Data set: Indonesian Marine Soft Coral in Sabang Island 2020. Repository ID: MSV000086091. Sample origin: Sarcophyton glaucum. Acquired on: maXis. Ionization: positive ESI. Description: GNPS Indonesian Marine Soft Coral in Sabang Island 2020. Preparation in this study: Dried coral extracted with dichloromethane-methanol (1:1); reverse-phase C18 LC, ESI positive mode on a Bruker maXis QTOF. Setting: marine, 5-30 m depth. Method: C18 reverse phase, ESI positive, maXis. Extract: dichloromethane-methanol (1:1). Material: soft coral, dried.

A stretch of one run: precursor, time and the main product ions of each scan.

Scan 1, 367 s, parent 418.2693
{"peak_list": {"418.2699": 100.0, "354.2693": 44.6, "218.1353": 24.5, "355.2728": 13.5, "361.1905": 6.4, "336.3177": 6.2, "219.1422": 6.0, "150.0689": 5.8, "385.2282": 5.6, "286.2041": 4.5, "136.0525": 4.1, "171.0142": 4.1, "107.0615": 4.1, "325.2045": 3.9}}

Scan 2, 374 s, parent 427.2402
{"peak_list": {"427.2400": 100.0, "367.2167": 53.5, "368.2203": 13.7, "133.0781": 2.1, "105.0440": 2.0, "369.2249": 2.0, "159.0957": 1.7, "145.0794": 1.7, "107.0604": 1.6, "119.0610": 1.4, "93.0421": 1.4, "131.0621": 1.3, "157.0812": 1.1, "121.0772": 1.1}}

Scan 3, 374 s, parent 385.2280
{"peak_list": {"385.2280": 100.0, "325.2041": 36.6, "326.2073": 7.8, "147.0960": 2.9, "107.0591": 2.7, "105.0435": 2.1, "327.2191": 2.1, "159.0969": 2.1, "173.1133": 2.1, "133.0782": 2.1, "145.0790": 2.0, "121.0774": 1.6, "93.0426": 1.6, "131.0621": 1.6}}

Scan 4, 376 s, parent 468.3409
{"peak_list": {"294.3043": 100.0, "98.9577": 53.4, "154.9893": 32.8, "425.2958": 29.2, "173.0012": 25.2, "327.3149": 24.1, "312.3163": 22.1, "295.3077": 21.4, "142.0038": 17.8, "85.0731": 13.8, "466.3242": 8.8, "75.0136": 8.7, "392.2852": 7.8, "409.2286": 7.7}}

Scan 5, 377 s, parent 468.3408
{"peak_list": {"294.3046": 100.0, "312.3161": 23.3, "295.3080": 20.4, "466.3253": 8.2, "392.2858": 6.0, "154.9893": 5.7, "313.3192": 5.5, "448.3141": 5.3, "98.9574": 3.0}}

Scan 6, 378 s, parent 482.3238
{"peak_list": {"422.3010": 100.0, "482.3239": 62.6, "358.3004": 35.4, "423.3044": 28.8, "418.3234": 28.3, "359.3037": 10.2, "419.3267": 7.6, "424.3015": 6.9, "136.0505": 5.8, "220.1517": 4.4, "150.0680": 4.0, "332.1983": 3.4, "206.1340": 3.2, "360.3132": 3.2}}

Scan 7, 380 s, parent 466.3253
{"peak_list": {"294.3049": 100.0, "312.3163": 24.3, "295.3083": 23.5, "466.3258": 9.3, "392.2855": 7.1, "313.3197": 6.0, "154.9895": 5.7, "448.3151": 4.8, "296.3118": 2.3}}

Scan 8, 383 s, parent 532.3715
{"peak_list": {"473.2965": 100.0, "474.2999": 25.9, "104.0809": 21.6, "532.3719": 13.5, "146.9605": 6.3, "475.3023": 4.1, "86.0680": 4.0, "471.2796": 2.7}}

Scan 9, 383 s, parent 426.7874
{"peak_list": {"367.2170": 100.0, "284.1671": 34.7, "275.1627": 31.1, "104.0807": 21.2, "184.0552": 21.0, "426.7875": 18.9, "369.2318": 16.9, "368.2187": 15.3, "264.1233": 15.1, "361.1994": 14.0, "293.1744": 11.6, "228.9619": 9.9, "273.1282": 9.2, "296.0453": 8.4}}

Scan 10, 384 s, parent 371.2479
{"peak_list": {"311.2237": 100.0, "133.0786": 59.8, "121.0768": 54.4, "147.0954": 52.7, "95.0585": 46.3, "119.0610": 46.2, "109.0754": 45.5, "107.0598": 45.3, "161.1119": 44.3, "159.0965": 38.9, "135.0939": 38.2, "175.1291": 31.7, "163.1279": 30.4, "105.0437": 29.7}}

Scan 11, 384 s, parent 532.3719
{"peak_list": {"473.2961": 100.0, "474.3006": 26.2, "104.0807": 22.3, "532.3727": 16.0, "146.9599": 6.6, "475.3027": 3.7, "86.0676": 3.1, "471.2805": 2.2}}

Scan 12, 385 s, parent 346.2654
{"peak_list": {"346.2645": 100.0, "147.0953": 38.1, "107.0593": 37.0, "121.0771": 35.2, "133.0773": 34.9, "119.0611": 33.5, "105.0441": 33.3, "159.0969": 30.7, "149.1108": 27.2, "161.1120": 27.1, "145.0796": 26.6, "135.0937": 26.0, "173.1130": 22.0, "93.0428": 20.5}}

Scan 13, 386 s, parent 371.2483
{"peak_list": {"311.2248": 100.0, "133.0786": 96.2, "121.0770": 85.4, "95.0582": 77.0, "119.0611": 72.9, "107.0597": 70.6, "135.0943": 68.5, "147.0952": 66.6, "159.0962": 63.1, "109.0754": 60.7, "93.0427": 54.4, "175.1289": 54.3, "161.1116": 48.7, "105.0436": 45.9}}

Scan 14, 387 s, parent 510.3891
{"peak_list": {"104.0807": 100.0, "184.0551": 82.1, "510.3886": 57.0, "124.9760": 22.1, "86.0678": 12.3, "508.3739": 8.0, "105.0843": 6.2, "185.0575": 5.0, "166.0431": 3.5, "181.0074": 3.1, "240.0850": 3.0}}

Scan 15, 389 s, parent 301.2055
{"peak_list": {"145.0792": 100.0, "119.0610": 84.6, "173.0772": 83.3, "105.0435": 78.3, "159.0964": 76.5, "107.0598": 68.9, "133.0785": 59.1, "121.0772": 57.7, "147.0953": 57.0, "131.0623": 53.6, "157.0802": 53.0, "93.0422": 50.9, "187.1298": 50.6, "95.0580": 48.2}}

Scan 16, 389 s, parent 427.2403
{"peak_list": {"427.2396": 100.0, "367.2162": 79.8, "368.2208": 18.6, "369.2265": 5.7, "145.0804": 5.5, "157.0809": 4.1, "119.0609": 4.0, "131.0630": 3.5, "171.0973": 3.5, "105.0448": 3.3, "133.0777": 3.0, "95.0584": 2.8, "147.0950": 2.8, "121.0775": 2.7}}

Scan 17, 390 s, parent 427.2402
{"peak_list": {"427.2403": 100.0, "367.2168": 88.9, "368.2206": 26.3, "369.2319": 5.0, "133.0778": 4.5, "159.0957": 3.9, "107.0591": 3.7, "147.0963": 3.4, "105.0445": 3.3, "131.0622": 3.2, "145.0786": 3.2, "93.0431": 2.8, "121.0770": 2.7, "173.1132": 2.7}}

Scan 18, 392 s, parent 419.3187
{"peak_list": {"419.3186": 100.0, "137.0460": 11.8, "361.1824": 9.9, "179.0605": 5.0, "325.2054": 5.0, "417.2529": 1.9, "362.1877": 1.5, "357.2304": 1.2, "145.0782": 1.2, "326.2067": 1.1, "107.0592": 1.1, "133.0792": 0.9, "135.0948": 0.9, "267.1975": 0.9}}

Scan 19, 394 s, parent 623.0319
{"peak_list": {"623.0318": 100.0, "540.0042": 79.8, "477.9850": 27.0, "558.0156": 26.0, "393.9638": 16.9, "475.9898": 16.3, "455.9846": 13.8, "413.9714": 12.7, "415.9672": 10.3, "541.0070": 8.7, "331.9452": 8.2, "351.9513": 5.5, "289.9322": 5.0, "457.9798": 4.9}}

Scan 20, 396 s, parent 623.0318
{"peak_list": {"623.0312": 100.0, "540.0038": 79.3, "477.9851": 31.8, "558.0157": 26.7, "393.9635": 20.2, "475.9906": 17.3, "455.9828": 13.9, "413.9712": 11.1, "415.9677": 11.1, "541.0076": 9.7, "331.9453": 9.1, "351.9514": 6.3, "289.9317": 5.9, "457.9799": 5.1}}

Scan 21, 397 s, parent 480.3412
{"peak_list": {"308.3214": 100.0, "309.3245": 26.9, "326.3328": 16.8, "480.3410": 8.5, "98.0699": 5.5, "154.9894": 5.4, "327.3367": 3.8, "98.9576": 3.7, "462.3305": 3.1, "310.3284": 2.9, "406.3004": 2.7, "173.0013": 2.7}}

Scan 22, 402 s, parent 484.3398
{"peak_list": {"484.3399": 100.0, "360.3160": 32.4, "409.2927": 18.8, "146.9872": 12.5, "410.2985": 10.6, "361.3192": 8.6, "136.0507": 4.2, "440.2827": 4.2, "338.3333": 3.4, "411.2999": 2.5, "150.0675": 2.2, "220.1513": 1.6, "481.3303": 1.6, "481.8322": 1.5}}

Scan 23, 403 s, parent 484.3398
{"peak_list": {"484.3397": 100.0, "360.3161": 33.2, "409.2933": 18.1, "146.9871": 12.9, "410.2988": 11.5, "361.3195": 8.7, "136.0503": 4.2, "440.2826": 3.1, "411.2993": 2.5, "338.3325": 2.3, "220.1522": 2.2, "150.0676": 2.0, "206.1356": 1.9, "481.3303": 1.2}}

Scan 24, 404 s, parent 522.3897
{"peak_list": {"522.3896": 100.0, "184.0550": 95.5, "104.0810": 76.5, "124.9765": 34.1, "240.0857": 32.9, "181.0079": 29.7, "86.0678": 16.0, "166.0434": 8.1, "483.3406": 8.1, "185.0578": 6.5, "105.0844": 5.4, "241.0877": 3.3, "519.2613": 2.5, "182.0107": 2.2}}

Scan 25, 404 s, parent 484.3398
{"peak_list": {"484.3394": 100.0, "360.3156": 31.7, "409.2933": 18.2, "146.9868": 14.3, "410.2964": 10.2, "361.3203": 9.6, "136.0510": 4.4, "411.3000": 3.1, "150.0683": 2.1, "220.1523": 1.8, "440.2863": 1.7, "276.2184": 1.7, "206.1340": 1.6, "178.1027": 1.3}}

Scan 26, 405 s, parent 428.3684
{"peak_list": {"428.3681": 100.0, "84.9999": 85.7, "369.2917": 22.5, "367.2165": 11.9, "144.0800": 11.7, "86.0034": 7.4, "368.2192": 4.1, "159.0970": 3.3, "267.2536": 3.1, "370.2978": 3.0, "145.0808": 2.7, "371.2449": 2.7, "369.2280": 2.7, "109.0749": 2.6}}

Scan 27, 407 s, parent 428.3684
{"peak_list": {"428.3677": 100.0, "84.9999": 82.6, "426.2944": 39.1, "367.2188": 26.4, "369.2931": 23.5, "144.0792": 12.3, "369.2326": 9.3, "362.2959": 8.6, "133.0774": 8.5, "123.0927": 5.9, "368.2267": 5.7, "370.2949": 5.5, "171.0979": 5.4, "135.0935": 5.4}}

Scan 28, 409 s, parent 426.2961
{"peak_list": {"426.2958": 100.0, "362.2955": 19.8, "346.2995": 5.1, "138.0304": 5.0, "363.2988": 5.0, "139.0377": 4.0, "166.0639": 3.5, "411.2712": 2.8, "367.2182": 2.7, "85.0001": 2.5, "152.0469": 2.1, "222.1320": 1.8, "264.1805": 1.5, "208.1138": 1.5}}

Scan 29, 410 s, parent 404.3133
{"peak_list": {"322.3010": 100.0, "323.3048": 22.9, "340.3124": 16.3, "108.0216": 10.1, "134.0035": 8.8, "112.0505": 4.5, "279.2556": 3.2, "341.3136": 2.8, "324.3074": 2.4}}

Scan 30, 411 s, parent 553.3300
{"peak_list": {"211.1320": 100.0, "553.3303": 77.0, "171.0975": 58.4, "169.0820": 55.1, "197.1151": 47.1, "157.0804": 47.0, "196.1073": 45.6, "145.0797": 44.7, "195.0995": 43.9, "133.0783": 43.5, "121.0767": 42.7, "209.1139": 42.2, "183.0982": 41.7, "223.1322": 40.3}}

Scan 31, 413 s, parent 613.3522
{"peak_list": {"553.3289": 100.0, "149.0744": 80.2, "195.0995": 56.8, "171.0974": 55.7, "121.0766": 54.6, "223.1346": 50.6, "157.0810": 49.9, "169.0815": 49.4, "133.0771": 49.0, "145.0788": 47.9, "197.1150": 43.9, "211.1327": 43.5, "143.0630": 41.2, "225.1488": 39.3}}

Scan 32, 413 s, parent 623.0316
{"peak_list": {"623.0317": 100.0, "540.0044": 74.2, "477.9849": 30.1, "558.0148": 25.9, "393.9639": 16.6, "475.9901": 15.6, "455.9822": 14.5, "415.9675": 10.3, "413.9724": 9.4, "541.0068": 7.8, "331.9448": 7.7, "351.9523": 6.5, "457.9799": 4.4, "289.9316": 4.3}}

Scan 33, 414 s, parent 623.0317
{"peak_list": {"623.0319": 100.0, "540.0046": 77.7, "477.9858": 28.8, "558.0153": 24.9, "393.9634": 15.7, "475.9903": 15.3, "455.9830": 14.1, "413.9713": 11.5, "415.9669": 9.7, "541.0068": 8.3, "331.9450": 8.0, "351.9518": 6.2, "289.9324": 4.8, "457.9808": 4.6}}

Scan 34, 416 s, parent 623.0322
{"peak_list": {"623.0323": 100.0, "540.0038": 71.5, "477.9856": 27.1, "558.0146": 24.2, "393.9634": 13.4, "455.9837": 13.2, "475.9904": 12.6, "415.9665": 10.1, "413.9701": 9.0, "541.0070": 7.7, "331.9438": 7.2, "457.9822": 4.5, "351.9512": 4.4}}

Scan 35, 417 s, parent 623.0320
{"peak_list": {"623.0311": 100.0, "540.0046": 74.0, "477.9854": 27.0, "558.0152": 24.0, "475.9898": 17.0, "393.9643": 14.7, "455.9825": 13.6, "415.9659": 10.5, "541.0057": 8.8, "413.9711": 8.6, "331.9451": 7.4, "351.9528": 5.7, "289.9321": 4.8, "457.9773": 4.8}}

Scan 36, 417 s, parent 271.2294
{"peak_list": {"105.0438": 100.0, "119.0611": 97.9, "107.0597": 97.2, "159.0967": 78.1, "271.2293": 77.7, "145.0790": 75.9, "121.0771": 72.0, "161.1123": 70.3, "133.0775": 68.9, "95.0578": 58.5, "109.0754": 57.0, "175.1287": 55.0, "93.0419": 54.9, "173.1138": 54.6}}

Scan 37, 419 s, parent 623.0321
{"peak_list": {"623.0320": 100.0, "540.0048": 90.7, "477.9861": 32.9, "558.0158": 28.1, "475.9899": 22.9, "393.9642": 20.9, "455.9841": 16.5, "415.9669": 12.6, "413.9709": 12.5, "331.9454": 10.9, "541.0073": 9.8, "351.9515": 8.3, "289.9336": 5.4, "457.9806": 5.3}}

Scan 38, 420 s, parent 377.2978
{"peak_list": {"377.2975": 100.0, "123.0563": 90.3, "321.2330": 72.3, "179.1246": 32.9, "322.2350": 13.5, "359.2851": 9.9, "137.0726": 9.9, "109.0388": 9.7, "124.0600": 8.1, "303.2211": 7.0, "135.0576": 6.8, "95.0581": 6.4, "346.3130": 5.9, "121.0767": 5.9}}

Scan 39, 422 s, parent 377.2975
{"peak_list": {"377.2983": 100.0, "321.2321": 77.5, "123.0565": 70.9, "179.1240": 63.6, "322.2343": 16.6, "137.0740": 14.5, "346.3152": 14.4, "107.0596": 13.8, "133.0788": 10.5, "311.1822": 10.3, "159.0965": 10.0, "359.2919": 9.9, "109.0391": 8.8, "180.1273": 8.6}}

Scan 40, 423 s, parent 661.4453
{"peak_list": {"661.4446": 100.0, "357.1952": 4.6, "659.4283": 4.4, "343.2153": 3.8, "341.2007": 2.7, "359.2104": 1.5, "358.1985": 1.4, "355.1781": 1.3, "327.2220": 1.1, "339.1838": 1.0, "147.0954": 0.9, "658.4155": 0.8, "342.2025": 0.7, "264.2583": 0.7}}

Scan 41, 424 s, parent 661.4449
{"peak_list": {"661.4443": 100.0, "659.4285": 7.5, "357.1955": 4.3, "341.2026": 3.6, "343.2157": 3.4, "355.1795": 3.2, "359.2075": 1.8, "184.0559": 1.2, "147.0981": 1.1, "327.2195": 1.0, "339.1877": 0.9, "344.2192": 0.9, "355.2159": 0.9, "109.0743": 0.9}}

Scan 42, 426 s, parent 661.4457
{"peak_list": {"661.4442": 100.0, "659.4333": 11.9, "355.2157": 8.2, "343.2173": 7.2, "327.2181": 5.7, "357.1981": 5.6, "359.2108": 4.7, "341.1977": 4.4, "355.1789": 2.9, "344.2174": 2.0, "342.2044": 1.9, "107.0587": 1.7, "339.1808": 1.6, "345.2365": 1.6}}

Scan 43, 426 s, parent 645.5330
{"peak_list": {"520.5056": 100.0, "502.4947": 87.7, "264.2557": 75.7, "503.4980": 44.0, "521.5096": 36.4, "280.2514": 28.2, "327.2202": 26.5, "643.4319": 22.6, "341.2001": 22.4, "500.4797": 21.5, "643.4725": 20.2, "343.2136": 19.2, "265.2592": 13.7, "518.4883": 13.6}}

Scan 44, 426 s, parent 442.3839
{"peak_list": {"442.3842": 100.0, "84.9997": 80.5, "383.3083": 20.0, "144.0791": 11.9, "281.2710": 5.6, "145.0786": 5.2, "384.3128": 5.0, "161.1130": 4.7, "343.1814": 4.3, "86.0020": 3.7, "119.0616": 3.2, "133.0808": 3.2, "373.2014": 3.2, "173.1106": 3.1}}

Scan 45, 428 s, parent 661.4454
{"peak_list": {"661.4445": 100.0, "659.4279": 12.3, "355.2151": 8.8, "359.2091": 5.5, "357.1979": 4.8, "343.2131": 4.8, "303.2198": 4.4, "327.2194": 4.2, "341.1984": 3.8, "355.1841": 3.5, "321.2329": 3.2, "358.2008": 2.6, "356.2208": 2.4, "363.1988": 2.1}}

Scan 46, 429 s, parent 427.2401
{"peak_list": {"427.2395": 100.0, "367.2141": 92.8, "369.2314": 42.0, "159.0968": 37.1, "145.0803": 33.5, "133.0806": 26.4, "131.0623": 25.0, "157.0816": 24.2, "105.0436": 24.1, "185.1147": 21.7, "173.1122": 20.9, "211.1329": 20.9, "368.2209": 20.8, "147.0943": 20.2}}

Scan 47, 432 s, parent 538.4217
{"peak_list": {"104.0807": 100.0, "184.0553": 73.9, "538.4212": 73.6, "124.9759": 17.7, "86.0681": 11.0, "105.0842": 6.5, "185.0576": 4.9, "166.0425": 2.3}}

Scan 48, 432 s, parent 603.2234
{"peak_list": {"603.2233": 100.0, "527.2054": 79.2, "499.2097": 62.2, "498.2017": 60.7, "528.2092": 26.0, "500.2142": 25.1, "544.2070": 14.0, "543.2015": 12.3, "529.2074": 11.9, "526.1966": 9.7, "501.2207": 9.1, "483.2131": 8.1, "525.1905": 6.4, "497.1946": 6.0}}

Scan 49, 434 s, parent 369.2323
{"peak_list": {"369.2323": 100.0, "327.2165": 9.4, "133.0766": 8.7, "123.0929": 8.2, "109.0745": 7.3, "109.0382": 6.4, "105.0420": 5.1, "213.1484": 5.1, "159.0920": 5.0, "131.0625": 4.9, "116.0604": 4.8, "119.0631": 4.7, "185.1137": 4.6, "282.2982": 4.6}}

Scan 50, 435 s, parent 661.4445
{"peak_list": {"661.4449": 100.0, "659.4279": 5.7, "357.1949": 4.5, "359.2120": 3.4, "341.2012": 2.7, "343.2137": 2.6, "343.1881": 1.8, "361.1949": 1.6, "355.1807": 1.5, "361.2262": 1.0, "359.1616": 0.9, "358.1600": 0.9, "658.4186": 0.8, "360.2185": 0.7}}

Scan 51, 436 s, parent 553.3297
{"peak_list": {"211.1318": 100.0, "553.3290": 97.4, "196.1072": 72.6, "171.0963": 64.4, "133.0779": 53.4, "197.1150": 53.4, "157.0803": 52.9, "121.0766": 45.1, "237.1483": 43.9, "145.0782": 43.1, "169.0825": 43.1, "121.0402": 40.1, "143.0630": 39.4, "183.0982": 39.1}}

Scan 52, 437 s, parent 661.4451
{"peak_list": {"661.4445": 100.0, "659.4301": 13.4, "357.1955": 6.9, "359.2095": 4.7, "341.1990": 4.1, "343.2130": 3.9, "355.1788": 3.8, "327.2159": 2.4, "358.1967": 2.3, "342.2036": 2.2, "356.1858": 1.8, "361.2264": 1.6, "361.1974": 1.3, "135.0939": 1.1}}

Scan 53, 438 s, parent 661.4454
{"peak_list": {"661.4448": 100.0, "659.4295": 12.9, "357.1958": 8.3, "343.2155": 7.5, "341.1973": 4.9, "355.1763": 4.1, "359.2112": 3.6, "339.1841": 2.9, "327.2205": 2.7, "658.4172": 2.1, "358.1987": 1.8, "325.2089": 1.6, "159.0969": 1.4, "643.4305": 1.4}}

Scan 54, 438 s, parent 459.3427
{"peak_list": {"165.0713": 100.0, "457.3453": 44.7, "338.3324": 31.3, "205.1058": 21.5, "175.0915": 16.1, "457.2885": 14.3, "177.0741": 12.6, "97.0754": 11.6, "166.0726": 10.1, "149.1098": 9.0, "125.0357": 9.0, "121.0741": 8.3, "413.3398": 8.1, "109.0759": 7.8}}

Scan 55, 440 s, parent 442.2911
{"peak_list": {"442.2908": 100.0, "99.0169": 10.6, "147.0962": 4.4, "159.0992": 3.6, "135.0928": 2.3, "173.1126": 2.2, "121.0771": 2.2, "309.2467": 2.2, "171.0981": 2.1, "149.1104": 2.1, "119.0608": 2.0, "267.1974": 1.7, "107.0576": 1.6, "184.0550": 1.6}}

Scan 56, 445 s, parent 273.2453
{"peak_list": {"161.1120": 100.0, "107.0597": 89.8, "149.1106": 80.8, "163.1282": 73.4, "121.0768": 71.9, "109.0758": 68.2, "119.0612": 59.2, "95.0585": 55.8, "105.0436": 55.1, "135.0941": 53.0, "147.0951": 52.9, "133.0779": 49.2, "123.0932": 44.0, "81.0407": 41.8}}

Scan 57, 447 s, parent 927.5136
{"peak_list": {"927.5138": 100.0, "499.3580": 10.1, "651.3030": 7.5, "679.3302": 7.3, "424.3149": 6.3, "184.0568": 4.1, "925.5574": 3.9, "652.3112": 2.6, "500.3629": 1.9, "680.3370": 1.9, "425.3235": 1.9, "765.4565": 1.7, "566.5485": 1.6, "627.2231": 1.3}}

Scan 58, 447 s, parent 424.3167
{"peak_list": {"424.3162": 100.0, "360.3162": 15.8, "136.0506": 6.7, "150.0676": 3.6, "361.3191": 3.3, "220.1515": 3.3, "409.2930": 2.4, "178.1013": 2.3, "206.1348": 2.0, "346.2998": 1.3, "290.2340": 1.2, "109.0243": 1.1, "248.1833": 0.9, "276.2191": 0.8}}

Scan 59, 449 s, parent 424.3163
{"peak_list": {"424.3165": 100.0, "360.3158": 14.5, "136.0506": 8.7, "150.0676": 5.3, "422.3004": 4.9, "220.1515": 3.4, "361.3192": 3.2, "409.2936": 2.9, "178.1014": 2.8, "206.1350": 2.4, "358.3004": 1.6, "148.0520": 1.6, "346.3002": 1.6, "109.0241": 1.4}}

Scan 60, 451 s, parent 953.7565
{"peak_list": {"345.3279": 100.0, "93.0269": 31.9, "346.3321": 24.3, "499.3572": 14.7, "75.0149": 7.1, "327.3164": 5.6, "423.3420": 5.2, "478.3861": 3.8, "133.0276": 3.6, "419.3054": 3.6, "253.2758": 3.2, "85.0731": 3.1, "211.0443": 2.8, "184.0546": 2.8}}

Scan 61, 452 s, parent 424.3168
{"peak_list": {"424.3162": 100.0, "360.3154": 14.1, "136.0513": 7.2, "150.0686": 6.2, "422.2991": 4.8, "220.1527": 3.6, "409.2914": 3.3, "361.3201": 3.0, "206.1351": 2.4, "178.1023": 2.0, "248.1852": 1.8, "358.2990": 1.5, "346.2996": 1.5, "148.0528": 1.3}}

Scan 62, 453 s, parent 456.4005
{"peak_list": {"456.3995": 100.0, "85.0000": 81.8, "397.3231": 19.3, "144.0797": 9.3, "398.3267": 5.1, "86.0023": 4.2, "295.2869": 4.0, "95.0582": 2.7, "165.0713": 2.0, "454.3300": 1.8, "313.2952": 1.8, "97.0740": 1.8}}

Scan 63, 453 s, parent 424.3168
{"peak_list": {"424.3166": 100.0, "360.3170": 17.5, "136.0506": 6.9, "150.0683": 5.6, "422.2993": 4.3, "361.3173": 3.4, "409.2964": 3.4, "220.1532": 3.2, "206.1369": 2.4, "178.1013": 2.0, "346.2984": 1.9, "290.2334": 1.6, "107.0608": 1.4, "248.1841": 1.4}}

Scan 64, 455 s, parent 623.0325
{"peak_list": {"623.0317": 100.0, "540.0045": 75.0, "477.9860": 28.1, "558.0152": 24.6, "475.9903": 16.0, "393.9643": 14.4, "455.9840": 13.4, "413.9712": 10.7, "415.9661": 8.5, "331.9443": 8.4, "541.0051": 8.2, "351.9521": 5.9, "457.9799": 4.8, "289.9319": 4.8}}

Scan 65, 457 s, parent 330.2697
{"peak_list": {"119.0612": 100.0, "133.0781": 97.8, "147.0955": 94.7, "107.0597": 81.6, "161.1122": 77.5, "121.0769": 74.5, "159.0965": 70.5, "95.0582": 66.5, "330.2706": 65.6, "271.2297": 63.3, "109.0757": 58.5, "135.0943": 58.0, "105.0437": 56.2, "145.0799": 53.8}}

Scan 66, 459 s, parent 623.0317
{"peak_list": {"623.0318": 100.0, "540.0034": 81.0, "477.9857": 28.7, "558.0150": 24.9, "475.9907": 16.4, "393.9633": 16.4, "455.9832": 13.3, "413.9718": 11.1, "415.9664": 10.0, "541.0059": 9.5, "331.9441": 9.2, "351.9503": 6.8, "457.9774": 5.8, "289.9319": 4.1}}

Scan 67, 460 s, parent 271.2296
{"peak_list": {"119.0611": 100.0, "159.0966": 88.4, "271.2302": 85.7, "133.0780": 74.1, "107.0597": 71.7, "105.0436": 69.0, "161.1119": 66.8, "215.1633": 66.4, "145.0786": 64.6, "147.0949": 63.2, "201.1468": 60.1, "175.1288": 52.7, "121.0770": 51.7, "173.1128": 47.1}}

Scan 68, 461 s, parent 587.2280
{"peak_list": {"587.2280": 100.0, "511.2092": 14.8, "543.2368": 12.9, "483.2151": 12.5, "527.2037": 11.3, "484.2220": 8.7, "544.2402": 5.7, "512.2116": 4.5, "455.2210": 4.1, "528.2101": 4.0, "500.2197": 3.9, "482.2060": 3.6, "513.2222": 3.4, "485.2239": 3.3}}

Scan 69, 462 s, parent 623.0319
{"peak_list": {"623.0316": 100.0, "540.0034": 83.6, "477.9858": 27.6, "558.0153": 26.4, "393.9639": 16.1, "475.9906": 15.3, "455.9835": 15.1, "415.9663": 11.4, "413.9722": 9.8, "541.0054": 9.5, "331.9442": 8.9, "351.9518": 6.2, "289.9317": 5.0, "457.9785": 5.0}}

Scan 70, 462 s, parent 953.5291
{"peak_list": {"953.5280": 100.0, "651.2981": 8.8, "652.3074": 4.0, "705.3481": 2.3, "184.0542": 1.9, "706.3538": 1.5, "791.4668": 1.4, "390.0223": 1.4, "653.3149": 1.3, "950.6392": 1.1, "951.5747": 0.9, "537.3144": 0.8, "643.4430": 0.8, "583.5541": 0.7}}

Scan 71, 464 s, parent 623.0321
{"peak_list": {"623.0320": 100.0, "540.0040": 81.7, "477.9850": 27.6, "558.0145": 26.0, "475.9898": 16.1, "393.9643": 15.5, "455.9831": 15.2, "413.9703": 10.8, "415.9659": 10.8, "541.0076": 9.8, "331.9440": 8.4, "351.9519": 6.2, "457.9778": 4.7, "289.9311": 4.5}}

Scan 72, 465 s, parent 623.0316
{"peak_list": {"623.0316": 100.0, "540.0046": 84.6, "477.9852": 31.9, "558.0160": 26.6, "475.9898": 18.0, "393.9637": 16.6, "455.9824": 14.6, "415.9672": 12.5, "413.9716": 10.7, "541.0069": 9.2, "331.9450": 8.4, "351.9516": 5.0, "289.9305": 4.4, "457.9790": 4.0}}

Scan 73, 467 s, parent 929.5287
{"peak_list": {"929.5278": 100.0, "653.3145": 6.5, "679.3319": 4.1, "654.3203": 2.3, "680.3347": 1.5, "767.4719": 1.1, "655.3193": 0.7, "184.0546": 0.6, "347.0857": 0.6, "768.4725": 0.6}}

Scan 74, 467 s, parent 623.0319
{"peak_list": {"623.0318": 100.0, "540.0040": 71.5, "477.9857": 26.6, "558.0160": 21.6, "475.9899": 15.3, "393.9641": 14.6, "455.9816": 11.7, "415.9669": 10.6, "541.0062": 8.6, "413.9707": 8.5, "331.9430": 7.1, "351.9504": 4.6, "457.9806": 4.1, "289.9311": 3.7}}

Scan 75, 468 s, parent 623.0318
{"peak_list": {"623.0318": 100.0, "540.0037": 83.4, "477.9855": 34.3, "558.0148": 27.3, "475.9900": 19.6, "455.9825": 18.4, "393.9644": 16.4, "415.9682": 10.9, "413.9709": 10.5, "331.9453": 9.5, "541.0074": 8.5, "351.9514": 6.9, "457.9789": 5.4, "353.9486": 4.6}}

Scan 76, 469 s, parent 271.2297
{"peak_list": {"159.0955": 100.0, "133.0782": 90.7, "119.0609": 89.8, "161.1117": 83.3, "107.0596": 76.4, "145.0791": 72.2, "271.2306": 70.3, "149.1108": 59.2, "201.1469": 55.9, "105.0439": 55.5, "95.0581": 53.6, "121.0774": 53.1, "173.1138": 50.8, "175.1295": 48.6}}

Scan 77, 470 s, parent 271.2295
{"peak_list": {"119.0612": 100.0, "159.0958": 85.9, "147.0950": 73.2, "107.0594": 72.5, "133.0786": 70.2, "149.1117": 64.4, "161.1129": 64.3, "145.0793": 61.1, "121.0770": 55.1, "105.0437": 54.3, "271.2288": 53.9, "173.1129": 45.1, "175.1293": 44.8, "215.1631": 43.9}}

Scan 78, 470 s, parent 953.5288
{"peak_list": {"953.5280": 100.0, "677.3177": 7.5, "679.3278": 7.5, "184.0545": 6.2, "644.0069": 3.1, "678.3203": 3.0, "511.3584": 2.7, "680.3344": 2.5, "283.0090": 2.3, "951.6144": 2.0, "405.1303": 1.9, "390.0219": 1.8, "325.2034": 1.8, "951.5654": 1.6}}

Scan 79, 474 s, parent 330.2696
{"peak_list": {"133.0791": 100.0, "119.0601": 85.4, "135.0944": 79.2, "159.0966": 71.3, "147.0947": 70.8, "107.0590": 64.5, "161.1116": 57.5, "121.0768": 56.9, "173.1140": 54.7, "271.2289": 50.2, "93.0421": 43.7, "95.0591": 41.7, "215.1630": 40.6, "330.2690": 40.4}}

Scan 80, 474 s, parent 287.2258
{"peak_list": {"133.0784": 100.0, "107.0597": 89.0, "95.0579": 86.5, "121.0772": 80.2, "119.0614": 78.4, "105.0436": 74.4, "145.0797": 61.1, "135.0941": 59.0, "147.0957": 57.2, "159.0970": 56.0, "109.0756": 53.8, "161.1122": 49.3, "93.0425": 48.3, "269.2129": 41.5}}

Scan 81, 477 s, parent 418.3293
{"peak_list": {"124.0188": 100.0, "109.0759": 16.3, "95.0582": 14.3, "81.0400": 7.6, "123.0930": 6.0, "126.0160": 5.4, "69.0384": 5.3, "121.0756": 4.2, "125.0233": 4.2, "106.9897": 3.9, "163.1231": 3.2, "137.1090": 2.7, "416.2834": 2.3, "375.2850": 2.3}}

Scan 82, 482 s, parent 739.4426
{"peak_list": {"184.0552": 100.0, "739.4411": 59.3, "489.2410": 10.0, "491.2545": 8.0, "361.2663": 5.7, "185.0596": 5.4, "490.2477": 3.2, "440.3125": 3.1, "737.4764": 2.3, "492.2640": 2.2}}

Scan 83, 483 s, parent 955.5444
{"peak_list": {"955.5445": 100.0, "653.3161": 5.0, "705.3492": 2.1, "654.3171": 1.8, "706.3580": 1.2, "679.3405": 1.2, "331.2153": 1.0, "285.2112": 0.9, "184.0589": 0.8, "794.4888": 0.7, "307.2190": 0.7, "793.4884": 0.7, "390.0192": 0.7, "359.2541": 0.7}}

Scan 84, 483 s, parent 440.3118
{"peak_list": {"440.3113": 100.0, "376.3113": 34.0, "124.0123": 29.5, "425.2905": 14.9, "377.3148": 6.8, "159.0961": 4.5, "327.2169": 4.5, "147.0943": 3.4, "179.1251": 3.2, "184.0506": 3.1, "145.0800": 3.1, "173.1120": 3.0, "438.1935": 2.9, "135.0576": 2.7}}

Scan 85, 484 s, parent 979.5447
{"peak_list": {"979.5454": 100.0, "677.3146": 6.9, "705.3477": 4.8, "678.3156": 2.2, "706.3498": 1.8, "817.4891": 1.4, "184.0546": 1.4, "405.1298": 1.1, "818.5102": 0.7, "707.3502": 0.6, "665.4752": 0.6, "543.2902": 0.6}}

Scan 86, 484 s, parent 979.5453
{"peak_list": {"979.5452": 100.0, "677.3163": 6.8, "705.3447": 5.0, "678.3218": 3.0, "184.0546": 2.3, "405.1339": 1.5, "706.3475": 1.2, "707.3531": 0.9, "817.4926": 0.7, "818.4941": 0.7, "663.4656": 0.6, "976.6280": 0.5, "661.4526": 0.5}}

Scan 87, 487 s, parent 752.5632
{"peak_list": {"361.2659": 100.0, "184.0552": 32.8, "392.2845": 29.7, "362.2685": 29.0, "428.3693": 25.0, "694.4921": 18.2, "749.5987": 16.6, "429.3724": 16.1, "203.1629": 15.3, "397.2374": 13.6, "611.5327": 12.2, "121.0771": 10.9, "104.0803": 10.5, "133.0773": 9.4}}

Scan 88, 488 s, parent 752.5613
{"peak_list": {"361.2662": 100.0, "184.0566": 35.3, "392.2869": 26.3, "362.2701": 23.2, "428.3679": 17.5, "429.3724": 11.8, "749.5961": 11.7, "694.4937": 10.4, "567.4951": 9.3, "203.1643": 8.4, "307.2888": 8.0, "611.5413": 7.5, "105.0417": 7.5, "695.5021": 7.1}}

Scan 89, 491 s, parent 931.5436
{"peak_list": {"931.5442": 100.0, "655.3276": 5.1, "679.3303": 5.0, "566.5529": 4.3, "769.4924": 1.9, "680.3372": 1.9, "184.0548": 1.4, "656.3337": 1.3, "567.5537": 0.9, "929.6823": 0.7, "368.0442": 0.7, "347.0863": 0.7, "517.2780": 0.7, "310.2346": 0.6}}

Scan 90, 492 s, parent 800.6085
{"peak_list": {"184.0550": 100.0, "800.6077": 83.3, "333.2351": 19.3, "104.0805": 15.3, "185.0580": 8.6, "132.0797": 7.0, "334.2385": 5.9, "797.6262": 5.6, "798.6399": 4.5, "159.0980": 4.3, "133.0799": 4.1, "173.1141": 3.9, "241.1812": 3.8, "161.1119": 3.5}}

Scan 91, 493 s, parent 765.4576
{"peak_list": {"765.4570": 100.0, "184.0552": 59.8, "489.2433": 17.7, "517.2746": 12.4, "490.2458": 4.3, "518.2783": 3.4, "185.0584": 2.0, "124.9757": 1.7, "333.2317": 1.2, "305.1997": 1.2}}
